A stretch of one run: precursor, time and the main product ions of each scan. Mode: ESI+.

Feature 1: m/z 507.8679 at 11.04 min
133.086 (100), 377.212 (91), 481.251 (89), 144.075 (88), 177.112 (84), 166.085 (64), 421.246 (37), 221.139 (30), 378.216 (27)

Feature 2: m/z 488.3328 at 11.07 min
488.332 (100), 481.265 (13), 144.076 (7)

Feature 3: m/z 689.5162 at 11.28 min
689.515 (100), 687.494 (2)

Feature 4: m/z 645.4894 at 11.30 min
645.490 (100)

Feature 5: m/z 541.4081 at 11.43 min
541.407 (100), 481.388 (11), 482.391 (1), 483.394 (1)

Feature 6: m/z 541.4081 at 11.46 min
541.407 (100), 481.387 (10), 482.385 (4)

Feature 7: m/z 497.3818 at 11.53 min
497.382 (100), 437.357 (12), 438.362 (4), 495.564 (3), 494.554 (2)

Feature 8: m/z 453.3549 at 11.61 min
453.353 (100), 175.015 (19), 393.335 (7)

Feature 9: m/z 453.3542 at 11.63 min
453.355 (100), 175.014 (72), 393.330 (5)

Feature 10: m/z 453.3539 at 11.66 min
175.015 (100), 453.356 (34), 193.028 (7), 176.021 (5)

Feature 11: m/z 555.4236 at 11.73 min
555.422 (100), 495.400 (17), 496.411 (4), 497.414 (2), 438.363 (2), 553.415 (2)

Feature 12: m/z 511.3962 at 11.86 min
511.396 (100), 451.374 (10), 452.375 (4), 393.337 (3)

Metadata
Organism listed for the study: Homo sapiens
MS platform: maXis
Preparation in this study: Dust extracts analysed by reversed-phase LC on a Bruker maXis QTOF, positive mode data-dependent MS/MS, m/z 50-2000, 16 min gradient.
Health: no asthma
Material: child mattress dust
Title: Mattress Dust
Keywords: asthma
